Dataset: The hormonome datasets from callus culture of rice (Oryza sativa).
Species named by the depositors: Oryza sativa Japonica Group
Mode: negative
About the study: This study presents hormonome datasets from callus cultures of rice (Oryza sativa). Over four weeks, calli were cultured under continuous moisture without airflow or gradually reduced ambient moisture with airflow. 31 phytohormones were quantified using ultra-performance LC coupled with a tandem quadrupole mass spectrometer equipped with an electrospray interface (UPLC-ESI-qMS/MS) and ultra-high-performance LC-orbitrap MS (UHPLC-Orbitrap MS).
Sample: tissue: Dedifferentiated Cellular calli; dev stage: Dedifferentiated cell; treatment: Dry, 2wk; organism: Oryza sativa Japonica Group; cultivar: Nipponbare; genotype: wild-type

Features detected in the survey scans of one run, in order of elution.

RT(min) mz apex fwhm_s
15.54 214.091 4.4e3 15
15.57 214.003 2.3e3 8
15.58 208.985 1.6e3 6
15.59 209.057 1.6e3 5
15.62 214.063 1.5e3 7
15.67 214.072 2.0e3 9
15.69 209.056 1.4e3 4
15.70 214.080 1.0e3 4
15.72 214.088 8.7e2 3
15.74 208.984 1.0e3 3
15.75 209.021 8.8e2 4
15.79 214.036 6.9e2 2
15.79 209.009 3.9e3 150
15.81 208.940 1.5e3 22
15.85 214.080 1.4e3 7
15.87 214.063 1.4e3 4
15.88 214.036 7.4e2 2
15.91 209.101 4.4e4 8
15.92 214.063 1.4e3 7
15.95 209.014 9.5e2 3
15.99 214.181 1.2e3 4
16.05 209.014 8.9e2 5
16.08 209.072 2.6e3 8
16.12 209.082 2.7e5 8
16.12 214.080 1.2e3 5
16.13 209.101 7.9e4 9
16.14 214.109 5.9e3 69
16.16 208.985 1.5e3 16
16.20 214.003 1.8e3 5
16.22 214.153 2.3e3 12
16.24 214.003 1.4e3 6
16.25 208.940 1.5e3 8
16.25 209.013 1.1e3 5
16.25 214.036 1.2e3 5
16.29 214.072 1.6e3 8
16.30 214.036 1.2e3 2
16.31 214.088 2.4e3 8
16.32 209.057 1.7e3 16
16.33 214.080 8.3e2 4
16.39 214.036 1.4e3 2
16.44 209.021 1.1e3 2
16.44 214.003 1.9e3 12
16.44 214.134 1.9e3 3
16.44 214.036 1.0e3 3
16.47 214.145 3.1e5 9
16.58 214.036 1.4e3 3
16.60 214.072 2.2e3 8
16.66 209.021 1.1e3 10
16.67 214.153 3.8e3 11
16.69 209.101 2.9e3 8
16.70 209.057 2.3e3 17
16.71 208.940 2.0e3 29
16.71 208.985 1.7e3 19
16.75 214.153 3.1e3 11
16.75 214.036 1.3e3 3
16.76 214.063 1.7e3 8
16.82 214.036 1.2e3 10
16.85 209.014 1.0e3 4
16.90 209.155 1.8e4 8
16.92 214.063 1.6e3 4
16.97 214.036 9.8e2 2
16.98 209.101 2.7e3 5
17.02 331.192 3.8e3 8
17.04 333.228 4.7e3 9
17.06 333.183 7.1e3 11
17.07 333.219 3.5e3 5
17.08 331.071 4.3e3 5
17.13 331.104 4.8e3 18
17.13 333.147 1.1e4 17
17.15 333.245 1.6e3 2
17.17 331.168 6.3e3 12
17.19 333.100 2.7e3 15
17.27 331.249 1.6e5 5
17.27 333.256 4.7e3 6
17.32 333.207 8.8e3 8
17.38 333.192 9.5e4 8
17.42 331.159 1.8e4 3
17.42 333.083 1.7e3 4
17.45 331.272 1.2e4 2
17.45 333.111 2.1e3 8
17.46 333.031 5.1e3 7
17.47 331.214 3.0e5 8
17.47 331.223 4.1e4 9
17.48 333.219 7.8e3 8
17.48 333.208 2.7e3 8
17.51 331.240 9.7e6 13
17.51 333.245 7.5e4 13
17.54 333.138 3.1e4 12
17.54 333.156 1.5e4 39
17.54 331.223 3.3e4 3
17.58 331.160 3.9e4 6
17.59 333.183 5.7e3 10
17.60 333.228 2.8e3 7
17.61 333.111 2.7e3 5
17.62 333.077 1.4e4 8
17.62 331.062 1.1e4 3
17.64 331.104 6.7e3 4
17.66 333.099 3.8e3 11
17.68 331.219 3.7e4 8
17.69 331.167 1.5e4 2
17.70 331.256 3.0e4 7
17.70 331.193 5.4e4 9
17.77 333.229 2.4e3 9
17.79 331.152 9.2e3 5
17.79 333.207 6.4e3 13
17.81 333.111 1.7e3 3
17.81 331.104 5.1e3 3
17.83 331.223 1.8e4 7
17.84 331.266 7.5e3 4
17.88 331.177 1.5e5 16
17.91 333.101 2.6e3 2
17.92 333.022 1.1e3 2
17.93 333.111 1.7e3 4
17.96 331.205 5.7e3 6
17.96 331.132 2.7e3 7
17.97 333.120 5.0e3 38
17.98 331.096 2.4e3 10
17.99 331.062 1.3e4 9
17.99 331.054 3.4e3 6
18.00 333.168 1.9e6 8
18.02 333.120 4.6e3 3
18.10 333.219 4.2e3 18
18.11 331.213 1.6e5 21
18.12 333.101 4.5e3 8
18.12 333.111 2.0e3 8
18.15 333.076 2.1e3 3
18.18 331.249 3.3e5 7
18.19 333.255 9.4e3 8
18.19 333.208 5.7e4 8
18.23 331.177 1.3e5 12
18.23 333.120 4.5e3 5
18.24 333.075 2.5e3 8
18.25 333.049 1.3e3 3
18.27 331.123 3.3e4 8
18.28 331.192 4.7e3 11
18.36 333.229 4.3e3 16
18.36 331.203 1.3e4 11
18.38 331.156 1.7e4 12
18.39 333.101 1.8e3 9
18.44 331.131 3.3e3 4
18.54 328.159 3.7e3 4
18.56 322.130 7.3e4 7
18.60 328.186 3.1e4 16
18.61 328.242 5.7e3 2
18.66 328.122 4.7e3 15
18.67 328.149 2.8e3 7
18.67 328.104 1.6e3 2
18.68 328.248 2.7e3 4
18.69 322.138 2.1e3 5
18.71 322.239 2.3e3 11
18.71 322.212 1.2e3 4
18.72 322.094 1.2e3 2
18.72 328.157 2.1e3 4
18.73 328.113 1.2e3 2
18.74 328.141 5.8e3 25
18.74 328.168 1.6e3 8
18.77 322.194 3.0e3 6
18.80 322.130 3.8e4 9
18.81 328.241 4.2e3 3
18.86 328.196 2.0e3 2
18.88 328.202 4.8e3 3
18.88 328.239 2.8e3 4
18.90 322.115 1.6e3 5
18.90 328.242 4.4e3 4
18.91 322.150 3.1e3 13
18.95 322.188 6.7e3 9
18.97 322.212 1.2e3 4
18.98 328.104 1.7e3 4
18.99 328.149 3.9e3 2
19.02 322.203 5.8e4 8
19.09 328.157 3.5e3 18
19.09 328.087 1.6e3 3
19.15 322.094 2.7e3 11
19.15 322.151 2.0e3 8
19.16 328.149 4.0e3 10
19.16 328.121 3.5e3 6
19.17 322.115 1.7e3 8
19.20 322.138 2.0e3 6
19.23 328.222 1.7e6 13
19.25 328.242 1.1e4 9
19.33 322.175 2.5e4 23
19.37 322.138 1.4e3 6
19.38 322.115 1.4e3 2
19.38 322.211 2.0e3 3
19.40 322.193 1.7e3 3
19.40 322.094 1.7e3 8
19.44 328.123 5.9e4 8
19.44 328.214 1.5e4 3
19.47 322.130 2.3e4 11
19.53 322.166 2.4e4 25
19.55 328.223 5.2e6 8
19.58 322.203 6.8e5 9
19.62 328.149 6.1e3 2
19.65 328.123 1.3e5 8
19.66 322.094 1.8e3 3
19.68 328.248 4.0e3 13
19.74 322.109 5.5e3 8
19.86 322.138 1.5e3 5
19.91 328.158 2.6e3 11
19.92 322.115 1.2e3 2
